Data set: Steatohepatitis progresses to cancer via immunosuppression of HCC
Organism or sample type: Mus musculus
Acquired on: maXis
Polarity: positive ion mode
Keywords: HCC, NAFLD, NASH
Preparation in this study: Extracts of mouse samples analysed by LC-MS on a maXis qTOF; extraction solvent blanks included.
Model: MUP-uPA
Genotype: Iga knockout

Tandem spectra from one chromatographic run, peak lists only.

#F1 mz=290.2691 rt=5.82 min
# mass|I
86.0543|0.12
93.0651|0.10
137.0953|0.10
148.9989|0.09
171.0706|0.11
185.0455|0.09
194.0708|0.11
199.0735|0.10
208.1835|0.11
269.1453|0.14
270.1434|0.13
272.1346|0.09
272.2501|0.20
290.2721|1.00

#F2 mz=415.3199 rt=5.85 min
# mass|I
81.0667|0.16
135.1136|0.13
145.1009|0.24
147.1151|0.19
161.1311|0.21
201.1621|0.13
215.1755|0.13
289.2105|0.12
357.2773|1.00
358.2855|0.22
375.2886|0.10
397.3098|0.84
398.3134|0.25
415.3235|0.69

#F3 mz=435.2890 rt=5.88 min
# mass|I
83.0802|0.20
129.0721|0.16
137.0461|0.30
139.0474|0.36
149.1339|0.19
199.1453|0.17
321.2558|0.17
357.2847|0.16
367.2304|0.18
397.3109|0.18
400.3225|0.27
415.3271|0.44
433.2838|0.32
435.2863|1.00

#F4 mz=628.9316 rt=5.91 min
# mass|I
207.1164|0.08
355.2623|0.12
357.2757|1.00
358.2844|0.25
395.2232|0.08
413.2385|0.15
414.2246|0.13
431.2470|0.32
432.2548|0.28
449.2557|0.49
450.2550|0.16
563.8918|0.10
589.2853|0.09
626.3488|0.11

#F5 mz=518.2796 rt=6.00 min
# mass|I
395.2265|0.17
413.2324|0.53
414.2376|0.13
431.2453|0.80
447.2449|0.20
449.2573|0.58
450.2574|0.18
465.2551|0.29
467.2652|0.59
468.2705|0.20
493.2537|0.15
495.2617|1.00
496.2718|0.39
515.2992|0.21

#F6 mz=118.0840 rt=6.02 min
# mass|I
101.0594|0.07
118.0840|1.00

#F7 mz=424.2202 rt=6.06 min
# mass|I
93.0695|0.16
148.0592|0.15
173.1040|0.16
175.1083|0.16
231.1510|0.41
277.1479|0.34
279.2304|0.50
331.2075|0.15
353.2458|0.47
355.2475|0.21
371.2581|0.53
389.2683|0.30
407.2397|0.21
424.2253|1.00

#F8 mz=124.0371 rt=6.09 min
# mass|I
123.0519|0.12
123.0900|0.07
124.0373|1.00
124.0835|0.10

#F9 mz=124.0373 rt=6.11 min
# mass|I
112.9471|0.06
124.0383|1.00

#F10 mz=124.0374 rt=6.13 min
# mass|I
120.9889|0.03
124.0360|1.00

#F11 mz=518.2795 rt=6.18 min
# mass|I
353.2475|0.10
395.2256|0.24
413.2359|0.34
414.2348|0.11
431.2425|0.30
432.2508|0.22
449.2570|0.48
450.2582|0.08
458.2520|0.08
467.2653|0.31
495.2587|1.00
496.2084|0.07
496.2668|0.26
516.3582|0.09

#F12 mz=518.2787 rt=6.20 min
# mass|I
395.2259|0.16
396.2336|0.07
413.2381|0.33
431.2457|0.35
432.2458|0.09
449.2557|0.33
450.2593|0.07
467.2665|0.23
468.2701|0.08
495.2612|1.00
496.2675|0.16
497.2738|0.13
513.2750|0.07
515.3729|0.07

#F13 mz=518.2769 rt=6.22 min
# mass|I
395.2264|0.21
413.2331|0.53
414.2388|0.20
431.2493|0.56
432.2529|0.26
449.2542|0.58
450.2614|0.12
467.2689|0.45
468.2680|0.09
477.2607|0.09
495.2591|1.00
496.2654|0.17
499.2650|0.07
515.3484|0.07

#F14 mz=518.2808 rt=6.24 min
# mass|I
395.2272|0.31
413.2378|0.41
414.2408|0.18
431.2481|0.49
432.2517|0.21
447.2483|0.12
449.2599|0.26
450.2541|0.09
467.2675|0.27
468.2774|0.09
495.2635|1.00
496.2673|0.14
513.2718|0.09
515.3716|0.10

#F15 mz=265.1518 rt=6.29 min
# mass|I
83.0831|1.00
87.0268|0.44
109.0998|0.42
119.0808|0.42
206.1146|0.40
214.0993|0.47
215.1157|0.84
223.1443|0.40
234.0721|0.40
243.7932|0.40
243.8404|0.40
244.1223|0.45
245.1463|0.71
254.1504|0.61

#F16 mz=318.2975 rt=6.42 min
# mass|I
121.0632|0.16
159.1102|0.18
160.0728|0.83
170.1165|0.16
182.1745|0.23
213.0743|0.16
233.0842|0.28
235.1966|0.15
277.1648|0.14
278.1220|0.17
281.1666|0.15
289.1367|0.22
299.2086|0.14
318.3022|1.00

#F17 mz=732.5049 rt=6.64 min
# mass|I
282.2796|0.02
283.2885|0.03
300.2921|0.06
301.2889|0.04
318.2995|1.00
319.3020|0.22
320.3053|0.04
338.2415|0.02
340.2816|0.17
341.2886|0.03
614.2174|0.02
729.4012|0.02

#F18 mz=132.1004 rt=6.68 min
# mass|I
86.0935|1.00
87.0953|0.07
90.0604|0.08
113.9614|0.13
132.0989|0.87

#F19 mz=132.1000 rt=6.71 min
# mass|I
86.0931|1.00
87.0989|0.11
91.0537|0.06
119.9921|0.05
132.0992|0.95

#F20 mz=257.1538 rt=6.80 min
# mass|I
81.0673|0.16
163.0688|0.13
171.0870|0.11
197.0976|0.18
198.1141|0.16
216.1247|0.31
225.1313|0.70
226.1363|0.14
234.1364|1.00
235.1379|0.11
237.1424|0.36
243.1442|0.16
246.1466|0.49
255.1525|0.19

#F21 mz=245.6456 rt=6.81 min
# mass|I
109.0999|0.46
121.1016|0.38
124.0866|0.50
170.0692|0.48
178.0922|0.59
206.1062|0.43
216.1248|0.41
224.1181|0.38
225.1219|0.73
233.2039|0.38
234.1360|1.00
235.1295|0.43
236.8800|0.40
237.1394|0.56

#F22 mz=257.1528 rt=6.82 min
# mass|I
83.0824|0.13
177.0828|0.17
183.0854|0.10
199.0636|0.11
204.1072|0.20
207.1191|0.18
216.1275|0.25
225.1320|0.81
226.1361|0.17
234.1367|1.00
235.1360|0.12
237.1437|0.23
246.1464|0.54
251.0948|0.17

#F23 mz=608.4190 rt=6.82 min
# mass|I
357.2769|1.00
358.2817|0.19
395.2262|0.15
413.2353|0.25
414.2414|0.07
431.2470|0.46
432.2468|0.13
447.2428|0.10
449.2559|0.45
450.2592|0.16
467.2719|0.10
599.4156|0.10
599.9101|0.12
608.4202|0.95

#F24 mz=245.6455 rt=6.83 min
# mass|I
95.0839|0.24
124.0860|0.28
164.0810|0.17
171.0347|0.19
177.0779|0.16
187.0944|0.16
191.0557|0.16
201.1646|0.19
216.1333|0.29
225.1311|0.62
233.1229|0.15
234.1382|1.00
235.1341|0.17
243.1431|0.33

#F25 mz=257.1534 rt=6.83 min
# mass|I
83.0809|0.12
93.0670|0.14
157.0133|0.09
170.0746|0.17
216.1240|0.13
225.1330|0.84
233.1306|0.22
234.1379|1.00
235.1454|0.11
237.1429|0.23
239.0953|0.13
243.1435|0.16
246.1482|0.73
255.1528|0.11

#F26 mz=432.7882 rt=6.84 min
# mass|I
135.1161|0.08
357.2792|1.00
358.2816|0.31
395.2250|0.18
403.2686|0.16
403.7751|0.14
412.2748|0.83
412.7750|0.29
413.2371|0.53
414.2357|0.13
421.2793|0.71
421.7814|0.26
422.2856|0.08
431.2458|0.49

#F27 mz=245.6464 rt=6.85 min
# mass|I
77.0018|0.22
81.0629|0.19
93.0561|0.17
109.0998|0.21
132.0956|0.22
193.0332|0.18
194.0043|0.19
203.1335|0.19
207.1182|0.19
216.1190|0.20
233.1273|0.72
234.1395|1.00
237.1459|0.50
242.1437|0.19

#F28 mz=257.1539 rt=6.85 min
# mass|I
170.0784|0.11
171.0332|0.13
177.0849|0.12
216.1249|0.15
224.1194|0.10
225.1331|0.48
233.1273|0.21
234.1382|1.00
235.1280|0.12
237.1437|0.33
242.1449|0.11
243.1416|0.15
246.1458|0.63
255.1529|0.13

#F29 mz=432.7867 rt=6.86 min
# mass|I
145.0973|0.16
357.2791|0.84
359.2842|0.15
395.2232|0.39
403.2664|0.23
403.7708|0.30
412.2734|1.00
412.7720|0.34
413.2392|0.33
413.2776|0.34
414.3215|0.24
421.2786|0.71
421.7793|0.44
431.2449|0.63

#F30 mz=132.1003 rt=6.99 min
# mass|I
86.0695|0.04
86.0921|1.00
87.0983|0.11
132.1001|1.00
